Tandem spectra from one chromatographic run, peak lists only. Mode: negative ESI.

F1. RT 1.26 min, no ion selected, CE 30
#Mass;norm. int.
59.0160;100
60.5973;22
70.9482;33
71.0135;22
78.9607;67
89.0247;22
96.9631;33
100.0389;22
101.0271;33
102.9416;22
110.8870;33
112.9971;33
118.9216;89
120.9336;22
127.0095;33
127.8913;22
132.9485;22
134.9590;22
135.0343;78
140.0122;33
141.0157;89
142.9799;56
146.0644;22
149.4903;22
156.9914;56
161.0479;33
164.8378;33
168.0442;33
174.9976;22
179.0677;22
192.9586;33
216.9695;36
217.0031;73
315.0406;33
376.1019;97
377.0877;33

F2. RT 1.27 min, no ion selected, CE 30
#Mass;norm. int.
59.0143;57
73.0270;17
78.9599;100
86.0618;8
92.9283;21
93.0440;8
99.9277;8
101.0223;21
102.9606;8
108.9095;39
110.8994;17
112.6246;8
113.0266;13
116.9374;8
116.9716;8
118.9192;50
123.9982;12
127.0057;12
134.8928;8
135.0282;25
140.0139;12
141.0142;42
142.9777;8
146.8736;8
154.0594;8
156.9790;25
157.0206;8
160.8490;8
161.0469;29
161.9925;8
168.0315;12
174.9940;8
192.9695;8
216.9962;38
376.0909;29
377.0864;12

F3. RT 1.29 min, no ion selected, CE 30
#Mass;norm. int.
59.0147;100
78.9593;61
86.9234;12
92.9097;12
92.9313;12
97.5277;12
99.0107;12
101.0204;24
102.9482;18
104.3189;12
108.9029;18
116.9304;12
118.9252;18
124.0101;12
126.9962;12
135.0304;18
141.0179;41
142.9646;18
156.9866;59
157.9869;12
158.9888;12
168.0443;12
170.8378;12
170.9162;12
178.9408;12
184.9524;12
188.8835;12
194.9524;12
197.2434;12
201.0273;12
201.2158;12
202.9917;12
217.0059;47
263.0865;18
376.0912;24
377.0920;22

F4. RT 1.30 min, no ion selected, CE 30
#Mass;norm. int.
59.0171;100
78.9582;61
90.3880;9
92.9368;20
94.9236;13
97.0149;9
101.0235;9
102.9539;17
108.9038;39
110.9051;9
112.9879;9
116.9269;9
116.9684;13
118.9224;30
119.0374;13
122.9884;9
127.0023;22
132.9515;22
133.0034;9
140.0214;13
141.0221;26
142.9795;17
147.4849;9
156.0845;9
156.9843;17
160.8450;9
161.0421;9
168.0448;22
172.8277;13
174.9895;13
179.0682;9
202.9962;9
204.8116;9
217.0056;35
274.8350;9
376.1130;22

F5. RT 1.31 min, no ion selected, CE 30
#Mass;norm. int.
59.0165;100
70.9522;11
78.9594;96
83.0164;11
92.0228;11
92.9313;11
94.9184;22
96.9650;17
101.0189;17
102.9584;17
108.9085;33
110.8948;19
116.9284;17
116.9727;28
118.9305;11
127.0079;17
131.0760;11
132.9395;33
140.0141;33
141.0233;22
144.9777;11
148.0405;11
161.0019;11
161.0437;25
173.0109;17
180.0492;11
192.9586;17
201.0455;11
202.9830;11
217.0032;50
219.0370;11
242.9455;11
276.9407;11
376.0981;33
377.0909;17
778.0441;11

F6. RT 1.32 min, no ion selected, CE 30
#Mass;norm. int.
59.0131;69
78.9590;100
89.0247;12
92.9289;36
96.9303;12
96.9650;12
99.9179;12
104.9417;12
108.9026;50
110.8962;31
112.9071;12
116.9714;25
118.9302;37
120.9819;12
122.9884;12
124.0069;12
127.0003;12
134.0585;12
140.0139;19
141.0118;62
142.9679;19
146.8547;12
156.9963;40
161.0458;12
168.0369;25
170.8421;12
170.9074;12
173.0167;31
174.0053;12
176.0014;12
188.9664;12
192.9567;12
194.9745;12
216.9977;25
217.0402;20
376.1011;44

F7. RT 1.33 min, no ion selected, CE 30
#Mass;norm. int.
59.0149;76
71.0084;12
78.9621;100
86.0592;12
92.9250;41
94.9190;18
96.9774;12
101.0183;24
102.9503;40
108.8975;35
108.9344;12
110.9045;24
112.7488;12
116.9269;12
116.9745;24
118.9170;29
122.9781;12
124.0028;24
126.9967;12
135.0383;28
140.0090;41
140.2466;12
141.0207;29
142.9694;12
156.9831;18
161.0392;24
168.0402;24
168.9124;12
179.0456;12
202.9827;12
217.0014;59
217.0659;12
218.9995;12
223.0049;12
225.0598;12
376.0959;29

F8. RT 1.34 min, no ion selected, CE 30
#Mass;norm. int.
59.0165;100
73.0287;9
78.9628;41
79.6266;9
92.9231;23
94.9305;18
102.9544;23
108.9039;23
110.9071;14
112.8874;9
116.9746;14
118.9220;33
118.9673;14
120.9386;14
127.0082;9
128.9583;14
130.9509;14
132.9522;9
135.0290;9
139.9968;14
140.0434;9
142.9735;9
145.0973;9
154.0555;9
156.9916;26
158.0150;9
160.9897;9
161.0543;18
168.0336;14
215.1185;9
217.0253;32
244.7818;9
280.9757;9
298.9986;9
345.4452;9
376.1090;14

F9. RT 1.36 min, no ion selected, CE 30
#Mass;norm. int.
59.0162;100
60.0116;11
78.9589;89
96.9274;11
102.9575;17
108.8983;28
110.9048;28
116.9765;17
118.9223;22
124.0145;28
127.0072;17
135.0249;17
140.0169;22
141.0125;22
142.9673;31
145.0624;11
146.8625;11
147.4700;6
155.6334;6
156.9911;17
157.3067;6
161.6541;6
162.4288;6
168.0170;17
170.2290;6
173.0200;17
174.9986;11
178.9448;11
192.9521;11
202.9878;17
215.0162;11
217.0027;28
217.0521;11
223.0762;11
315.0654;11
376.0928;11

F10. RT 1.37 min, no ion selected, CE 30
#Mass;norm. int.
59.0126;100
72.9443;14
78.9590;90
92.3147;14
92.9286;34
97.0272;14
99.9404;14
101.0206;14
102.9171;20
108.8991;47
110.8997;32
112.8934;14
116.9284;20
118.9305;41
122.9850;14
123.9997;20
127.0043;14
140.0057;24
141.0198;27
143.0345;20
152.9950;14
156.9961;27
168.0417;20
173.0030;20
174.9896;14
179.0446;20
188.9659;14
192.9701;14
202.9906;27
217.0010;41
217.0474;14
238.0979;14
254.9027;14
263.0650;14
299.0861;14
770.3889;14

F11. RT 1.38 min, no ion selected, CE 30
#Mass;norm. int.
59.0156;67
72.9420;8
78.9613;100
89.0189;8
92.9311;8
94.9281;8
102.9529;12
108.9004;17
112.8969;8
116.9693;17
118.9248;22
127.0059;17
128.9662;8
134.6131;4
135.5489;4
136.5249;4
137.6682;4
138.7266;4
140.0126;21
141.0146;38
142.9844;20
156.9880;38
161.0700;8
168.0401;8
179.0550;8
192.9656;8
202.9882;17
215.0343;8
217.0116;29
266.7798;8
336.9395;8
376.1043;17
377.0822;8
439.8442;8
451.1227;8
692.5348;8

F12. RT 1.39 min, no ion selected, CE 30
#Mass;norm. int.
59.0154;75
59.0385;7
73.0207;7
78.9589;100
89.0215;7
92.9299;21
93.0475;7
94.9217;7
102.9606;7
107.0336;7
108.9016;7
110.8978;16
112.8908;7
112.9814;11
116.9239;11
116.9799;11
118.9083;14
127.0079;21
136.9587;7
140.0099;36
141.0181;29
142.9591;7
145.9532;7
156.9867;21
161.0458;7
168.0443;7
173.0141;14
174.9895;11
178.9348;14
179.0547;7
192.9637;11
202.9848;11
216.9940;13
217.0383;7
219.9667;7
354.8380;7

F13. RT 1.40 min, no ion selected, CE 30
#Mass;norm. int.
59.0179;73
72.9501;9
78.9592;100
79.9492;9
92.9343;9
94.9252;18
99.9297;14
101.0362;9
102.9561;14
108.8944;9
110.0655;9
110.8967;14
112.9894;14
116.9304;9
118.9217;32
124.9650;9
126.9880;14
134.9443;9
140.0064;9
141.0186;23
142.9820;9
156.9871;31
158.6854;5
161.0347;9
168.0452;18
168.9035;9
170.9074;9
181.0630;14
189.0619;9
217.0009;9
217.0522;9
220.9932;9
225.0549;9
376.0869;14
613.7618;9
701.1295;9

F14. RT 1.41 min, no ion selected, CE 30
#Mass;norm. int.
59.0165;95
60.0237;20
78.9585;100
89.0164;10
92.9309;25
94.9277;25
96.9712;10
101.0206;10
102.9575;10
108.8999;25
110.9027;25
112.9879;10
116.9457;15
118.9235;25
120.9300;15
128.9510;10
132.9342;15
135.0290;10
140.0099;15
141.0101;10
142.9860;10
143.9003;10
143.9953;10
156.9845;35
168.0409;25
173.0447;10
179.0591;10
185.9626;10
188.9751;10
192.9434;15
194.9466;20
197.9558;10
215.0210;15
217.0102;30
341.1130;15
376.0925;30

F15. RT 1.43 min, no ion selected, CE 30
#Mass;norm. int.
59.0137;57
71.0080;8
78.9607;100
92.9273;20
94.9218;12
96.9679;8
100.0419;8
102.9570;12
104.9485;8
108.9046;12
110.9039;20
112.9849;8
116.9252;12
116.9712;12
118.9250;32
119.0379;8
122.9325;8
122.9956;12
127.0043;16
128.9624;8
131.0764;8
132.9449;16
134.0473;8
140.0087;20
141.0209;41
156.9134;8
156.9894;24
164.0471;12
168.0441;32
173.0111;8
175.0018;8
178.9383;12
184.8209;12
217.0058;13
317.2917;8
376.1154;8

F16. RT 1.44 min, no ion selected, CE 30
#Mass;norm. int.
59.0116;49
78.9598;100
83.3401;7
92.9332;17
94.9222;24
101.0272;7
102.9270;10
108.9088;23
110.9052;7
112.9239;7
114.0586;10
116.9252;10
116.9689;17
118.9166;7
120.9299;7
128.9624;7
132.9430;13
134.9381;14
135.0271;10
135.6189;7
140.0057;17
141.0136;22
142.9858;10
156.9871;34
158.9931;7
161.0418;10
168.0406;31
173.0136;10
180.9434;7
192.9611;7
194.9654;7
216.9987;28
217.0474;7
220.9836;7
233.1632;7
341.1082;7

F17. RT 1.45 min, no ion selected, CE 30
#Mass;norm. int.
59.0174;33
61.1615;5
78.9621;100
79.9492;5
92.9207;7
94.9190;7
102.9490;9
104.9512;5
108.8980;14
110.9101;13
116.9428;7
118.9297;16
120.9280;7
122.9818;14
132.9382;5
140.0107;16
141.0166;19
142.0238;5
142.9630;7
142.9891;5
144.8710;5
145.0782;5
148.0442;5
151.0291;5
154.9026;5
156.9945;19
161.0302;7
168.0469;28
169.0399;5
169.2337;5
174.9933;7
217.0115;21
218.0464;7
220.0324;7
341.1116;9
376.1152;7

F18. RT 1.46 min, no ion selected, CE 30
#Mass;norm. int.
59.0171;30
78.9593;100
92.9260;7
108.8987;8
118.9370;5
122.9859;6
140.0184;10
141.0189;9
142.9765;13
156.9889;7
168.0442;59
217.0000;5
218.0364;7
220.0388;5
376.1086;5

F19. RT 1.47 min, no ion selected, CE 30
#Mass;norm. int.
59.0165;26
78.9597;100
108.8980;7
110.8999;7
116.9693;5
122.9817;8
132.9506;7
140.0138;15
141.0167;10
142.9810;8
156.9850;9
168.0407;58
169.0485;5
216.9928;8
218.0405;6

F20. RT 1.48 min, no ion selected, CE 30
#Mass;norm. int.
59.0139;30
78.9596;100
108.8998;7
112.9844;6
116.9722;5
118.9266;12
122.9817;5
140.0087;16
141.0153;7
156.9911;11
168.0427;60
217.0020;6
218.0320;15

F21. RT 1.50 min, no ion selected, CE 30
#Mass;norm. int.
59.0171;26
78.9588;100
101.0205;4
102.9543;4
108.9055;12
110.9003;4
112.9832;4
116.9793;6
118.9305;6
122.9865;16
132.9521;6
140.0168;19
141.0195;13
142.9689;6
156.9862;10
163.0434;4
168.0422;47
180.0589;6
196.9162;6
215.0317;6
216.9961;6
218.0330;6
220.9525;6

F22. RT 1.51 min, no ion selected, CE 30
#Mass;norm. int.
59.0159;38
78.9583;100
92.9248;9
108.9028;12
110.9133;4
112.9995;4
116.9745;7
118.9257;7
120.9372;4
122.9795;7
126.9997;10
135.0304;4
140.0109;31
141.0164;7
142.9701;9
151.0249;4
156.9945;10
163.0356;9
168.0462;26
173.0072;4
174.9952;4
180.0491;6
202.9825;4
218.0287;6
220.0352;6
220.9836;6
359.1069;4

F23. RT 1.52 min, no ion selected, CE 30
#Mass;norm. int.
59.0145;26
78.9581;100
92.9312;6
102.9478;5
108.9052;7
110.8978;5
118.9193;5
119.0528;6
124.0031;7
128.9583;6
140.0121;39
141.0173;7
156.9879;12
168.0368;16
180.0636;7
217.0053;6
218.0273;6

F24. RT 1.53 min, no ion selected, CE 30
#Mass;norm. int.
59.0116;15
78.9598;100
80.9132;5
108.9062;7
119.0535;4
140.0122;65
140.9981;4
156.9919;10
168.0416;10
180.0662;11
216.9889;5
254.0075;5
376.0896;5

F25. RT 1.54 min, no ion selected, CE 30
#Mass;norm. int.
59.0134;23
78.9595;100
92.9330;4
102.9524;4
108.9004;6
118.9262;7
119.0546;7
127.0026;4
131.0930;4
140.0107;56
141.0113;7
151.0249;4
156.9888;9
163.0390;7
168.0477;14
174.9896;6
180.0643;4
217.0065;13
218.0297;4
318.9805;6
377.0768;4

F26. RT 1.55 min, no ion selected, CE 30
#Mass;norm. int.
59.0148;20
78.9589;100
108.8980;9
110.9017;5
118.9169;5
119.0535;8
140.0105;44
141.0123;6
157.0015;9
163.0396;12
168.0389;8
180.0621;13
213.9451;5
216.9945;6
218.0248;6
376.0785;5

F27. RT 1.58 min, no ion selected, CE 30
#Mass;norm. int.
59.0154;70
78.9591;100
92.9268;20
94.9308;10
102.9218;10
108.9043;10
110.8957;25
116.9267;10
116.9763;15
119.0477;15
122.9847;10
134.0582;15
140.0149;44
141.0137;20
142.9717;15
151.0324;15
152.0164;10
154.2638;10
156.9887;40
159.2483;10
163.0434;37
168.0309;10
170.8411;10
172.8359;10
173.0084;25
178.9314;10
180.0603;20
181.0729;15
192.9524;10
194.9520;10
202.9873;10
215.0481;10
217.0060;25
217.0470;10
218.0147;10
254.0075;15

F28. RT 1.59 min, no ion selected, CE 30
#Mass;norm. int.
59.0107;29
71.0133;8
73.0310;8
78.9580;100
79.1206;8
92.0438;8
92.9278;8
94.9279;8
102.9255;8
102.9551;13
107.0497;8
108.9016;24
110.0586;8
112.8968;8
113.0013;8
116.9338;12
118.9268;19
119.0422;31
126.9926;19
130.0910;12
131.0957;12
140.0002;23
141.0169;42
149.0098;8
156.9863;29
158.9885;8
163.0556;8
168.0493;12
174.9834;15
179.0517;15
180.0610;23
202.9989;15
211.0963;15
216.9921;19
218.0243;23
228.0796;12

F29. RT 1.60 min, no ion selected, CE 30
#Mass;norm. int.
59.0158;94
78.9611;100
80.9648;18
92.9321;24
108.9046;41
110.8965;18
118.9279;18
120.0391;12
124.0134;12
127.0072;24
128.9580;12
130.0869;29
132.9551;18
134.9514;12
140.0050;53
140.1077;12
141.0136;18
142.9676;18
144.9881;18
148.0379;18
150.0352;18
154.0354;12
156.9830;29
163.0474;18
168.0477;12
173.0105;18
174.9856;24
178.9358;12
180.0534;18
194.0429;18
217.0061;59
218.0476;12
219.3368;12
221.0491;12
224.1089;12
252.0869;18

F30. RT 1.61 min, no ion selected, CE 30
#Mass;norm. int.
59.0158;100
78.9604;97
79.9606;17
80.9669;13
81.0526;9
92.9246;13
102.9576;15
108.8960;26
110.8949;9
116.0581;13
116.9317;13
116.9767;13
118.9196;17
119.0615;9
130.0816;13
130.9673;9
132.9380;9
134.9406;9
140.0127;30
141.0218;26
151.0330;13
153.0653;9
154.9022;9
156.9828;26
159.0004;9
163.0397;9
168.0555;9
170.8247;9
174.9890;17
180.0684;60
187.9603;9
192.9912;13
202.9913;35
214.9878;13
216.9948;38
383.1235;13

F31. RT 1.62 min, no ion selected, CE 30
#Mass;norm. int.
59.0142;100
65.6764;8
73.0364;8
74.0267;15
78.9623;62
92.9295;12
94.9234;12
96.9708;12
108.9006;27
110.9043;19
112.9978;8
116.9763;12
118.9199;8
119.0377;8
134.9406;8
140.0097;8
141.0147;35
142.9643;12
150.0137;8
151.0212;12
152.0317;8
154.0665;8
156.9863;58
157.0518;8
163.0357;12
170.8322;19
172.8264;15
173.0058;31
192.9919;12
194.0552;21
202.9806;19
210.9984;23
217.0004;68
218.0055;19
219.0258;23
376.1127;12

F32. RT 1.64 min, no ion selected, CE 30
#Mass;norm. int.
59.0145;89
78.9585;100
107.2535;11
108.9007;26
110.8966;24
116.9300;16
116.9691;13
118.9199;11
119.0458;32
124.0099;11
127.0106;16
130.0836;11
137.0363;11
139.9869;11
140.0136;11
140.1111;11
141.0203;32
142.9736;11
144.9742;11
151.0170;11
151.3327;11
156.9774;26
158.9927;21
168.8496;16
172.8336;26
173.0051;16
173.8369;11
174.8337;16
179.0587;11
180.0629;37
181.0667;26
192.9874;11
196.1036;11
210.9997;21
218.0077;16
240.9693;16

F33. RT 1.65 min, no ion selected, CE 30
#Mass;norm. int.
59.0133;100
71.0152;16
78.9547;61
79.9587;16
92.9337;16
93.0471;11
94.9266;16
108.9043;53
110.8955;21
116.9333;26
118.9302;11
119.0377;11
127.0000;26
127.7155;11
129.0189;11
130.0875;16
135.1061;11
140.0119;21
141.0091;26
142.9751;16
156.9924;32
158.9967;16
160.9206;11
168.8263;21
170.8245;16
172.8336;26
173.0150;11
174.9870;16
178.8212;11
179.0590;16
180.0632;32
189.9693;11
192.9582;16
202.9869;21
210.9957;16
217.0019;79

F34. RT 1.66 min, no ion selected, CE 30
#Mass;norm. int.
59.0148;100
61.3074;17
78.9555;58
92.9307;42
94.9215;17
97.0147;17
99.9275;17
102.9602;17
104.9483;17
108.9074;42
110.8982;17
116.9680;17
119.0590;42
123.9924;17
126.9985;58
127.8522;17
130.0889;31
134.0433;17
141.0098;17
141.0359;17
142.9660;17
146.8733;17
151.0170;17
156.9889;58
158.9648;17
168.8376;17
172.8269;42
174.0294;17
174.8377;17
175.0015;17
175.9504;17
177.0073;25
180.0738;17
217.0002;75
218.0176;25
275.9637;25

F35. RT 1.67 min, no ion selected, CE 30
#Mass;norm. int.
59.0129;100
72.9445;15
78.9588;58
92.9218;15
94.9214;29
102.9414;15
108.9024;36
112.8905;15
112.9844;15
116.9267;15
118.9261;58
119.0372;22
130.0837;22
132.1927;15
134.9552;15
135.0366;15
141.0185;73
151.0246;22
156.9794;65
159.0045;15
161.0417;15
166.8292;15
168.8376;15
170.9942;15
172.8273;22
173.0026;15
177.0315;29
180.0687;29
192.9690;22
196.8731;22
202.9820;22
217.0048;44
217.9968;15
218.0293;22
222.0969;15
227.0944;15

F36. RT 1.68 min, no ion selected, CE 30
#Mass;norm. int.
59.0162;100
60.0237;12
71.0152;19
72.9464;19
78.9606;25
82.0182;19
89.0213;12
92.9248;12
94.9339;12
102.9527;19
108.9019;44
110.8967;44
112.9910;12
116.9368;24
116.9735;25
118.9366;20
119.0430;25
129.9391;12
130.0911;12
132.9458;25
134.0582;12
136.0177;12
140.0023;12
141.0202;25
142.9660;12
151.0185;25
156.9887;25
160.8486;12
163.0269;19
172.8436;12
174.8379;12
176.8388;12
180.0661;31
216.9942;31
218.0051;12
228.8173;12

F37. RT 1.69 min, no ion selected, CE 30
#Mass;norm. int.
59.0144;100
72.0108;12
78.9618;35
86.0616;12
92.9260;18
102.9602;12
104.0312;12
108.8978;18
110.0344;18
110.8980;18
111.0352;12
112.9877;12
116.9290;24
116.9689;20
118.9118;24
126.9981;35
128.9703;18
130.0797;24
132.9549;12
141.0160;59
142.9732;12
143.0305;12
152.0199;12
156.9781;30
158.9967;12
160.8966;12
161.0378;12
162.8328;12
163.0375;18
170.8371;18
173.0232;18
179.0463;18
180.0659;35
181.0706;18
202.9883;24
217.0048;41

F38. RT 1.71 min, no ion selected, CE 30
#Mass;norm. int.
59.0198;100
78.9602;25
94.9178;15
108.9040;30
110.8982;20
116.9743;15
118.9246;25
118.9649;10
119.0532;16
126.9928;10
127.0178;10
127.3003;5
128.6558;5
130.0837;35
131.3448;5
132.2036;5
134.2599;5
140.0059;10
141.0171;35
162.8532;10
170.8287;10
173.0107;10
177.0198;10
178.9358;10
180.0656;15
181.0624;10
188.9655;10
192.9552;20
216.9960;60
217.9961;10
238.7825;10
243.0733;10
301.1341;10
376.0835;19
382.9677;10
545.1893;10

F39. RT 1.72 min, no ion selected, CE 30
#Mass;norm. int.
59.0164;100
72.9361;18
78.9564;64
78.9798;18
86.0590;18
87.0085;18
100.9344;18
102.9540;18
108.9019;45
112.9877;18
118.9217;84
118.9549;34
119.0446;27
120.0180;27
120.9332;18
127.0075;36
130.0909;49
132.9448;27
140.0361;18
140.1111;18
141.0138;64
142.9751;55
143.0571;27
143.0918;18
156.9909;42
158.9927;18
162.8449;18
168.8461;27
173.0069;27
174.9946;45
177.0370;18
180.0693;18
192.2652;18
202.9558;18
204.0317;18
216.9956;91

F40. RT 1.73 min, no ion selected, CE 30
#Mass;norm. int.
59.0117;42
70.9498;15
78.9488;15
92.9346;31
94.9311;31
102.9182;15
108.9043;23
110.0239;23
110.8949;31
112.9979;15
116.9239;31
118.9168;38
119.0456;23
126.9965;23
130.0868;100
137.2962;8
138.5546;8
140.4490;8
141.0135;31
142.9662;23
156.9871;46
162.8409;15
163.0357;23
170.8329;15
173.0026;23
174.9893;15
180.0641;54
181.0706;23
182.0235;15
192.9586;23
216.9986;23
217.9912;15
228.0700;15
243.0803;46
252.8113;15
508.9784;15

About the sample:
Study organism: Drosophila melanogaster
MS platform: Waters Xevo QTofMS
This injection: straine: w1118; organism: Drosophila melanogaster; genotype: lipt2-/; sex: male; age: 7 days
Dataset: Metabolomic analysis of lipt2 mutants in drosophila melanogaster
Repository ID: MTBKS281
